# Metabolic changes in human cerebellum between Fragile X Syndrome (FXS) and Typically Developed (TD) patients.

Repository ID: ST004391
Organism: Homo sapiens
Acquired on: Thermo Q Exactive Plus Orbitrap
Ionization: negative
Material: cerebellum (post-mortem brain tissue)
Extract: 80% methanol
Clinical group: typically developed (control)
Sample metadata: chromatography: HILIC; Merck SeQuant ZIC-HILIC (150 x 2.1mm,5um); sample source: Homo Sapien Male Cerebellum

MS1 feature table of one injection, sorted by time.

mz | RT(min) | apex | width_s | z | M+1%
352.861 | 10.06 | 3.8e4 | 39 | - | -
220.899 | 10.06 | 2.9e4 | 31 | - | -
132.056 | 10.08 | 2.3e5 | 9 | - | -
109.040 | 10.08 | 2.2e5 | 15 | - | -
170.899 | 10.08 | 9.7e4 | 69 | - | -
148.051 | 10.08 | 9.7e4 | 12 | - | -
163.062 | 10.08 | 9.3e4 | 9 | - | -
134.035 | 10.08 | 8.0e4 | 7 | - | -
105.045 | 10.08 | 6.8e4 | 6 | - | -
130.040 | 10.08 | 6.7e4 | 6 | - | -
91.029 | 10.08 | 6.6e4 | 13 | - | -
133.051 | 10.08 | 6.1e4 | 9 | - | -
186.078 | 10.08 | 6.1e4 | 7 | - | -
150.066 | 10.08 | 5.9e4 | 9 | - | -
118.040 | 10.08 | 5.7e4 | 9 | - | -
175.062 | 10.08 | 5.6e4 | 7 | - | -
147.067 | 10.08 | 5.6e4 | 6 | - | -
162.066 | 10.08 | 5.3e4 | 6 | - | -
121.051 | 10.08 | 5.2e4 | 10 | - | -
316.854 | 10.08 | 5.0e4 | 29 | 1 | 10
189.077 | 10.08 | 5.0e4 | 9 | - | -
172.895 | 10.08 | 4.7e4 | 34 | - | -
198.078 | 10.08 | 4.1e4 | 6 | - | -
177.077 | 10.08 | 3.5e4 | 6 | - | -
252.862 | 10.08 | 3.5e4 | 18 | - | -
187.062 | 10.08 | 3.3e4 | 7 | - | -
202.073 | 10.08 | 2.8e4 | 6 | - | -
146.024 | 10.11 | 2.5e5 | 104 | 1 | 7
565.049 | 10.11 | 2.0e5 | 12 | 1 | 19
143.915 | 10.11 | 1.3e5 | 20 | - | -
83.024 | 10.11 | 1.3e5 | 15 | - | -
306.940 | 10.11 | 9.3e4 | 19 | - | -
118.950 | 10.11 | 8.0e4 | 47 | - | -
136.051 | 10.11 | 7.6e4 | 10 | - | -
122.035 | 10.11 | 6.4e4 | 7 | - | -
214.879 | 10.11 | 5.5e4 | 51 | - | -
152.985 | 10.11 | 4.3e4 | 12 | - | -
110.035 | 10.11 | 3.0e4 | 6 | - | -
101.034 | 10.11 | 2.9e4 | 31 | - | -
111.055 | 10.11 | 2.9e4 | 15 | - | -
168.049 | 10.11 | 2.9e4 | 18 | - | -
80.964 | 10.13 | 2.2e5 | 6 | - | -
206.163 | 10.13 | 3.8e4 | 48 | - | -
104.034 | 10.13 | 3.2e4 | 18 | - | -
289.116 | 10.16 | 3.6e4 | 10 | - | -
134.894 | 10.18 | 2.4e5 | 13 | - | -
294.832 | 10.18 | 1.2e5 | 25 | - | -
196.903 | 10.18 | 4.6e4 | 13 | - | -
295.832 | 10.18 | 3.8e4 | 16 | - | -
218.852 | 10.18 | 3.3e4 | 20 | - | -
238.910 | 10.18 | 2.9e4 | 28 | - | -
189.051 | 10.20 | 2.1e5 | 26 | - | -
272.849 | 10.20 | 3.4e4 | 26 | - | -
272.884 | 10.23 | 5.3e4 | 24 | - | -
417.025 | 10.23 | 5.0e4 | 9 | 1 | 22
203.103 | 10.23 | 3.3e4 | 10 | - | -
362.051 | 10.23 | 2.0e5 | 11 | 1 | 13
284.911 | 10.25 | 9.3e4 | 10 | 1 | 14
184.985 | 10.25 | 8.1e4 | 13 | - | -
317.099 | 10.25 | 7.8e4 | 10 | 1 | 16
114.933 | 10.28 | 2.1e5 | 23 | - | -
174.917 | 10.28 | 3.7e4 | 44 | - | -
135.894 | 10.28 | 3.5e4 | 20 | - | -
340.937 | 10.28 | 3.3e4 | 10 | 1 | 12
132.056 | 10.30 | 2.1e5 | 7 | - | -
145.051 | 10.30 | 2.0e5 | 10 | - | -
148.051 | 10.30 | 1.4e5 | 9 | - | -
131.035 | 10.30 | 1.1e5 | 20 | - | -
122.035 | 10.30 | 1.1e5 | 7 | - | -
157.051 | 10.30 | 1.0e5 | 10 | - | -
163.062 | 10.30 | 9.8e4 | 9 | - | -
134.035 | 10.30 | 9.7e4 | 7 | - | -
136.051 | 10.30 | 9.4e4 | 7 | - | -
91.029 | 10.30 | 9.3e4 | 7 | - | -
130.040 | 10.30 | 6.9e4 | 6 | - | -
186.078 | 10.30 | 6.8e4 | 9 | - | -
118.040 | 10.30 | 5.9e4 | 4 | - | -
133.051 | 10.30 | 5.8e4 | 7 | - | -
158.943 | 10.30 | 5.6e4 | 29 | - | -
124.051 | 10.30 | 4.7e4 | 10 | - | -
95.024 | 10.30 | 4.4e4 | 34 | - | -
358.948 | 10.31 | 1.6e5 | 10 | - | -
80.964 | 10.33 | 2.4e5 | 7 | - | -
241.012 | 10.33 | 2.2e5 | 10 | 1 | 6
129.055 | 10.33 | 1.7e5 | 25 | - | -
118.926 | 10.33 | 1.3e5 | 23 | - | -
357.000 | 10.33 | 7.1e4 | 10 | 1 | 9
378.982 | 10.33 | 2.9e4 | 10 | - | -
306.113 | 10.33 | 3.0e4 | 12 | - | -
143.915 | 10.35 | 1.4e5 | 10 | - | -
84.008 | 10.38 | 1.8e5 | 15 | - | -
120.065 | 10.38 | 1.6e5 | 73 | - | -
481.001 | 10.40 | 2.6e5 | 10 | 1 | 17
425.081 | 10.40 | 1.3e5 | 11 | 1 | 15
563.114 | 10.40 | 6.5e4 | 18 | 1 | 26
127.050 | 10.40 | 3.0e4 | 10 | - | -
615.260 | 10.42 | 9.7e4 | 10 | 1 | 37
500.986 | 10.42 | 4.2e4 | 11 | 1 | 37
521.020 | 10.42 | 4.0e4 | 10 | - | -
239.996 | 10.42 | 3.6e4 | 9 | - | -
116.923 | 10.42 | 2.8e4 | 13 | - | -
401.015 | 10.43 | 2.5e5 | 12 | 1 | 14
438.083 | 10.43 | 9.8e4 | 13 | - | -
456.981 | 10.43 | 3.1e4 | 12 | 1 | 25
128.034 | 10.45 | 2.0e5 | 13 | - | -
325.066 | 10.45 | 1.8e5 | 12 | 1 | 15
143.070 | 10.45 | 1.5e5 | 88 | - | -
607.175 | 10.45 | 1.4e5 | 9 | 1 | 32
423.043 | 10.45 | 1.1e5 | 11 | 1 | 14
643.292 | 10.45 | 7.0e4 | 10 | 1 | 37
341.040 | 10.45 | 5.8e4 | 11 | 1 | 15
200.056 | 10.45 | 4.5e4 | 10 | - | -
97.028 | 10.45 | 3.8e4 | 22 | - | -
347.047 | 10.45 | 3.8e4 | 9 | 1 | 10
445.025 | 10.45 | 3.3e4 | 12 | - | -
439.016 | 10.45 | 3.3e4 | 10 | - | -
424.991 | 10.45 | 3.1e4 | 9 | 1 | 27
663.095 | 10.45 | 2.9e4 | 7 | - | -
359.003 | 10.45 | 2.9e4 | 10 | - | -
629.276 | 10.45 | 1.3e5 | 10 | 1 | 36
629.157 | 10.45 | 4.9e4 | 7 | 1 | 25
601.245 | 10.45 | 4.0e4 | 12 | - | -
174.040 | 10.47 | 2.6e5 | 6 | - | -
80.964 | 10.47 | 2.3e5 | 10 | - | -
83.024 | 10.47 | 2.2e5 | 6 | - | -
148.051 | 10.47 | 1.2e5 | 6 | - | -
130.032 | 10.47 | 1.2e5 | 10 | - | -
91.029 | 10.47 | 1.1e5 | 4 | - | -
136.051 | 10.47 | 1.0e5 | 6 | - | -
163.062 | 10.47 | 9.8e4 | 9 | - | -
82.028 | 10.47 | 8.9e4 | 6 | - | -
134.035 | 10.47 | 8.7e4 | 6 | - | -
131.035 | 10.47 | 8.2e4 | 6 | - | -
92.024 | 10.47 | 7.8e4 | 10 | - | -
122.035 | 10.47 | 7.6e4 | 9 | - | -
120.056 | 10.47 | 7.4e4 | 9 | - | -
105.045 | 10.47 | 6.7e4 | 7 | - | -
175.062 | 10.47 | 6.6e4 | 7 | - | -
150.066 | 10.47 | 6.6e4 | 9 | - | -
116.931 | 10.47 | 5.6e4 | 26 | - | -
133.051 | 10.47 | 5.5e4 | 6 | - | -
124.051 | 10.47 | 5.4e4 | 4 | - | -
186.078 | 10.47 | 5.4e4 | 7 | - | -
147.067 | 10.47 | 5.2e4 | 6 | - | -
130.040 | 10.47 | 5.1e4 | 9 | - | -
108.019 | 10.47 | 5.1e4 | 9 | - | -
121.051 | 10.47 | 4.6e4 | 9 | - | -
110.035 | 10.47 | 4.6e4 | 4 | - | -
162.066 | 10.47 | 4.5e4 | 7 | - | -
149.046 | 10.47 | 4.0e4 | 7 | - | -
118.040 | 10.47 | 3.9e4 | 9 | - | -
111.055 | 10.47 | 3.6e4 | 9 | - | -
202.073 | 10.47 | 3.6e4 | 4 | - | -
144.056 | 10.47 | 3.1e4 | 6 | - | -
275.089 | 10.48 | 1.3e5 | 9 | 1 | 10
386.006 | 10.48 | 4.7e4 | 12 | 1 | 30
129.055 | 10.50 | 1.6e5 | 6 | - | -
92.928 | 10.50 | 1.3e5 | 60 | - | -
72.008 | 10.50 | 3.1e4 | 66 | - | -
199.097 | 10.52 | 3.3e4 | 54 | - | -
201.135 | 10.55 | 1.9e5 | 18 | 1 | 13
101.034 | 10.55 | 2.9e4 | 15 | - | -
116.932 | 10.57 | 3.2e4 | 23 | - | -
148.060 | 10.59 | 6.2e4 | 342 | - | -
476.959 | 10.60 | 3.5e4 | 13 | - | -
84.008 | 10.62 | 1.8e5 | 40 | - | -
194.901 | 10.62 | 3.8e4 | 9 | - | -
113.023 | 10.62 | 3.4e4 | 113 | - | -
289.068 | 10.62 | 1.6e5 | 11 | 1 | 10
388.994 | 10.62 | 8.5e4 | 9 | 1 | 21
271.058 | 10.62 | 4.4e4 | 10 | - | -
80.964 | 10.64 | 2.3e5 | 10 | - | -
281.005 | 10.64 | 1.7e5 | 11 | 1 | 10
357.000 | 10.64 | 1.3e5 | 11 | 1 | 12
378.982 | 10.64 | 1.1e5 | 13 | - | -
218.852 | 10.64 | 3.5e4 | 15 | - | -
284.911 | 10.64 | 3.1e4 | 10 | - | -
519.053 | 10.65 | 2.0e5 | 8 | 1 | 15
356.954 | 10.67 | 5.8e4 | 9 | - | -
296.978 | 10.67 | 5.5e4 | 12 | - | -
541.035 | 10.67 | 3.7e4 | 9 | 1 | 14
96.976 | 10.67 | 2.8e4 | 26 | - | -
337.000 | 10.69 | 3.5e4 | 10 | - | -
143.915 | 10.72 | 1.4e5 | 20 | - | -
314.943 | 10.72 | 4.3e4 | 12 | - | -
272.884 | 10.74 | 7.1e4 | 28 | - | -
107.035 | 10.77 | 2.6e5 | 12 | - | -
134.894 | 10.77 | 2.6e5 | 13 | - | -
80.964 | 10.77 | 2.3e5 | 6 | - | -
132.056 | 10.77 | 1.3e5 | 12 | - | -
91.029 | 10.77 | 6.6e4 | 12 | - | -
131.034 | 10.77 | 6.6e4 | 18 | - | -
130.040 | 10.77 | 6.3e4 | 10 | - | -
133.051 | 10.77 | 6.1e4 | 6 | - | -
175.062 | 10.77 | 4.3e4 | 10 | - | -
121.051 | 10.77 | 4.2e4 | 10 | - | -
186.078 | 10.77 | 4.0e4 | 10 | - | -
183.967 | 10.77 | 3.4e4 | 95 | - | -
162.066 | 10.77 | 3.4e4 | 10 | - | -
189.077 | 10.77 | 3.4e4 | 9 | - | -
149.046 | 10.77 | 3.2e4 | 10 | - | -
187.024 | 10.79 | 4.4e4 | 12 | - | -
205.035 | 10.79 | 2.8e4 | 29 | - | -
146.965 | 10.81 | 3.7e4 | 13 | - | -
140.071 | 10.81 | 3.3e4 | 63 | - | -
97.028 | 10.81 | 2.9e4 | 12 | - | -
91.021 | 10.84 | 2.3e5 | 12 | - | -
196.903 | 10.84 | 6.2e4 | 34 | - | -
166.974 | 10.84 | 5.4e4 | 10 | - | -
88.987 | 10.84 | 4.4e4 | 18 | - | -
266.901 | 10.84 | 3.1e4 | 15 | - | -
236.023 | 10.84 | 2.9e4 | 10 | - | -
441.284 | 10.86 | 4.6e4 | 19 | - | -
109.076 | 10.86 | 3.1e4 | 117 | - | -
195.905 | 10.89 | 2.1e5 | 180 | 1 | 8
192.911 | 10.89 | 7.5e4 | 34 | - | -
91.029 | 10.91 | 3.5e4 | 9 | - | -
297.071 | 10.92 | 4.8e4 | 9 | - | -
114.933 | 10.94 | 2.6e5 | 86 | - | -
101.060 | 10.94 | 1.6e5 | 35 | - | -
667.066 | 10.94 | 3.7e4 | 10 | 1 | 37
116.932 | 10.94 | 3.5e4 | 10 | - | -
588.076 | 10.94 | 3.0e4 | 11 | 1 | 13
283.055 | 10.94 | 3.9e4 | 11 | - | -
296.952 | 10.94 | 3.9e4 | 28 | - | -
375.014 | 10.96 | 2.4e5 | 9 | 1 | 17
243.062 | 10.96 | 1.7e5 | 9 | 1 | 13
129.055 | 10.96 | 1.6e5 | 6 | - | -
138.970 | 10.96 | 1.1e5 | 4 | - | -
611.146 | 10.96 | 2.8e4 | 10 | 1 | 20
360.999 | 10.98 | 1.8e5 | 9 | 1 | 16
316.993 | 10.98 | 8.3e4 | 10 | 1 | 14
118.941 | 10.98 | 7.6e4 | 4 | - | -
137.040 | 10.98 | 4.0e4 | 9 | - | -
373.056 | 11.01 | 3.8e4 | 7 | - | -
359.041 | 11.01 | 5.3e4 | 9 | - | -
123.044 | 11.03 | 1.1e5 | 190 | - | -
229.046 | 11.03 | 7.1e4 | 11 | - | -
170.890 | 11.03 | 5.3e4 | 15 | - | -
346.983 | 11.03 | 5.0e4 | 9 | 1 | 10
134.915 | 11.03 | 4.1e4 | 15 | - | -
169.086 | 11.03 | 3.3e4 | 115 | - | -
302.977 | 11.04 | 3.8e4 | 11 | - | -
217.854 | 11.06 | 1.9e5 | 15 | - | -
216.909 | 11.06 | 1.8e5 | 10 | - | -
194.927 | 11.06 | 1.6e5 | 7 | - | -
442.018 | 11.06 | 8.9e4 | 14 | 1 | 16
98.955 | 11.06 | 8.9e4 | 13 | - | -
91.029 | 11.06 | 7.2e4 | 13 | - | -
214.859 | 11.06 | 7.2e4 | 15 | - | -
197.885 | 11.06 | 6.1e4 | 9 | - | -
174.040 | 11.06 | 5.7e4 | 6 | - | -
274.873 | 11.06 | 5.3e4 | 11 | - | -
175.062 | 11.06 | 4.9e4 | 9 | - | -
147.067 | 11.06 | 4.7e4 | 9 | - | -
179.882 | 11.06 | 4.3e4 | 7 | - | -
124.051 | 11.06 | 4.1e4 | 9 | - | -
232.883 | 11.06 | 4.0e4 | 8 | - | -
149.046 | 11.06 | 3.9e4 | 9 | - | -
108.019 | 11.06 | 3.8e4 | 13 | - | -
107.043 | 11.06 | 3.7e4 | 9 | - | -
316.779 | 11.06 | 3.6e4 | 5 | - | -
187.062 | 11.06 | 3.5e4 | 7 | - | -
189.077 | 11.06 | 3.3e4 | 9 | - | -
162.066 | 11.06 | 3.2e4 | 9 | - | -
294.832 | 11.06 | 1.8e5 | 10 | 1 | 27
296.821 | 11.06 | 1.1e5 | 6 | 1 | 24
118.941 | 11.08 | 1.6e5 | 10 | - | -
131.035 | 11.08 | 6.5e4 | 13 | - | -
158.934 | 11.08 | 5.8e4 | 12 | - | -
194.936 | 11.08 | 4.8e4 | 10 | - | -
340.796 | 11.08 | 3.9e4 | 13 | - | -
259.840 | 11.08 | 3.9e4 | 5 | - | -
214.870 | 11.08 | 3.7e4 | 10 | - | -
218.852 | 11.08 | 3.5e4 | 18 | - | -
140.965 | 11.08 | 3.5e4 | 9 | - | -
250.857 | 11.08 | 3.1e4 | 14 | - | -
250.838 | 11.08 | 2.8e4 | 8 | - | -
210.882 | 11.11 | 3.0e4 | 16 | - | -
121.028 | 11.13 | 2.5e5 | 12 | - | -
91.021 | 11.13 | 2.5e5 | 18 | - | -
186.078 | 11.13 | 4.5e4 | 9 | - | -
136.891 | 11.18 | 1.1e5 | 144 | - | -
206.163 | 11.18 | 3.1e4 | 47 | - | -
216.981 | 11.18 | 2.9e4 | 12 | - | -
176.935 | 11.18 | 2.8e4 | 28 | - | -
129.055 | 11.20 | 1.7e5 | 12 | - | -
161.913 | 11.20 | 1.3e5 | 118 | - | -
118.926 | 11.23 | 1.4e5 | 42 | - | -
173.008 | 11.23 | 6.5e4 | 12 | - | -
293.045 | 11.23 | 3.0e4 | 13 | - | -
115.039 | 11.25 | 1.8e5 | 54 | - | -
131.035 | 11.25 | 1.4e5 | 6 | - | -
130.040 | 11.25 | 1.0e5 | 13 | - | -
118.040 | 11.25 | 9.2e4 | 9 | - | -
133.051 | 11.25 | 8.6e4 | 12 | - | -
147.067 | 11.25 | 7.3e4 | 13 | - | -
144.056 | 11.25 | 3.9e4 | 7 | - | -
129.018 | 11.25 | 3.7e4 | 25 | - | -
119.024 | 11.25 | 3.0e4 | 7 | - | -
214.072 | 11.25 | 2.8e4 | 6 | - | -
121.028 | 11.28 | 2.6e5 | 25 | - | -
191.019 | 11.28 | 3.2e4 | 70 | - | -
132.056 | 11.30 | 2.2e5 | 10 | - | -
148.051 | 11.30 | 1.4e5 | 15 | - | -
136.051 | 11.30 | 1.3e5 | 13 | - | -
163.062 | 11.30 | 1.2e5 | 15 | - | -
122.035 | 11.30 | 1.0e5 | 13 | - | -
92.024 | 11.30 | 1.0e5 | 12 | - | -
121.051 | 11.30 | 8.5e4 | 12 | - | -
150.066 | 11.30 | 7.6e4 | 15 | - | -
187.062 | 11.30 | 5.7e4 | 13 | - | -
110.035 | 11.30 | 5.1e4 | 13 | - | -
108.019 | 11.30 | 4.9e4 | 13 | - | -
164.046 | 11.30 | 3.9e4 | 9 | - | -
134.071 | 11.30 | 2.8e4 | 9 | - | -
625.188 | 11.31 | 5.1e4 | 13 | 1 | 30
131.035 | 11.33 | 8.7e4 | 9 | - | -
216.869 | 11.33 | 4.0e4 | 76 | - | -
338.989 | 11.33 | 3.9e4 | 13 | - | -
126.030 | 11.33 | 3.7e4 | 31 | - | -
604.071 | 11.35 | 7.2e4 | 11 | - | -
135.894 | 11.35 | 4.2e4 | 107 | - | -
205.035 | 11.35 | 3.5e4 | 12 | - | -
174.917 | 11.35 | 3.3e4 | 64 | - | -
99.008 | 11.35 | 3.0e4 | 82 | - | -
74.992 | 11.35 | 2.9e4 | 80 | - | -
175.062 | 11.38 | 7.4e4 | 13 | - | -
129.055 | 11.40 | 1.5e5 | 6 | - | -
78.958 | 11.42 | 1.7e5 | 7 | - | -
92.928 | 11.42 | 1.4e5 | 42 | - | -
80.964 | 11.45 | 2.5e5 | 66 | - | -
101.060 | 11.45 | 1.6e5 | 50 | - | -
131.082 | 11.47 | 9.6e4 | 17 | - | -
214.879 | 11.47 | 3.5e4 | 23 | - | -
131.035 | 11.50 | 1.7e5 | 4 | - | -
118.926 | 11.50 | 1.7e5 | 32 | - | -
91.029 | 11.50 | 1.4e5 | 4 | - | -
130.040 | 11.50 | 1.3e5 | 6 | - | -
133.051 | 11.50 | 1.1e5 | 6 | - | -
186.078 | 11.50 | 1.1e5 | 6 | - | -
189.077 | 11.50 | 8.7e4 | 4 | - | -
147.067 | 11.50 | 8.6e4 | 4 | - | -
198.078 | 11.50 | 7.4e4 | 4 | - | -
177.077 | 11.50 | 6.2e4 | 6 | - | -
137.035 | 11.50 | 6.0e4 | 41 | - | -
110.035 | 11.50 | 4.5e4 | 7 | - | -
138.066 | 11.50 | 4.4e4 | 6 | - | -
202.073 | 11.50 | 4.4e4 | 6 | - | -
190.858 | 11.50 | 4.2e4 | 71 | - | -
113.034 | 11.50 | 3.8e4 | 85 | - | -
225.089 | 11.50 | 3.3e4 | 4 | - | -
139.050 | 11.50 | 3.1e4 | 6 | - | -
219.992 | 11.50 | 2.8e4 | 16 | - | -
91.021 | 11.52 | 2.4e5 | 7 | - | -
84.008 | 11.52 | 1.9e5 | 10 | - | -
92.928 | 11.52 | 1.5e5 | 26 | - | -
136.918 | 11.52 | 4.3e4 | 111 | - | -
187.119 | 11.59 | 3.2e4 | 17 | - | -
206.163 | 11.59 | 3.2e4 | 15 | - | -
164.863 | 11.62 | 2.8e4 | 73 | - | -
100.984 | 11.64 | 1.8e5 | 50 | - | -
155.070 | 11.64 | 3.8e4 | 32 | - | -
432.126 | 11.64 | 3.1e4 | 9 | - | -
97.028 | 11.67 | 2.8e4 | 9 | - | -
91.021 | 11.69 | 2.4e5 | 16 | - | -
115.039 | 11.69 | 1.8e5 | 23 | - | -
129.055 | 11.69 | 1.6e5 | 16 | - | -
122.966 | 11.69 | 3.8e4 | 103 | - | -
134.912 | 11.69 | 3.5e4 | 79 | - | -
131.035 | 11.71 | 1.4e5 | 10 | - | -
157.051 | 11.71 | 1.0e5 | 12 | - | -
149.046 | 11.71 | 6.6e4 | 10 | - | -
198.078 | 11.71 | 6.3e4 | 10 | - | -
225.089 | 11.71 | 4.4e4 | 3 | - | -
146.071 | 11.71 | 4.1e4 | 9 | - | -
116.923 | 11.71 | 3.5e4 | 22 | - | -
228.089 | 11.71 | 3.4e4 | 4 | - | -
100.003 | 11.71 | 2.9e4 | 77 | - | -
151.050 | 11.71 | 2.8e4 | 10 | - | -
220.887 | 11.71 | 2.8e4 | 25 | - | -
182.854 | 11.71 | 2.8e4 | 50 | - | -
121.028 | 11.74 | 2.3e5 | 9 | - | -
240.888 | 11.74 | 4.5e4 | 70 | - | -
256.862 | 11.74 | 3.4e4 | 51 | - | -
159.113 | 11.76 | 3.2e4 | 12 | - | -
194.876 | 11.76 | 2.9e4 | 74 | - | -
83.024 | 11.79 | 2.6e5 | 6 | - | -
136.051 | 11.79 | 1.9e5 | 6 | - | -
91.029 | 11.79 | 1.6e5 | 7 | - | -
150.066 | 11.79 | 1.1e5 | 12 | - | -
82.029 | 11.79 | 1.0e5 | 12 | - | -
107.024 | 11.79 | 7.9e4 | 4 | - | -
108.019 | 11.79 | 7.0e4 | 6 | - | -
177.077 | 11.79 | 6.7e4 | 10 | - | -
110.035 | 11.79 | 6.7e4 | 4 | - | -
138.066 | 11.79 | 6.3e4 | 4 | - | -
125.035 | 11.79 | 5.6e4 | 6 | - | -
202.073 | 11.79 | 5.3e4 | 9 | - | -
138.909 | 11.79 | 4.0e4 | 103 | - | -
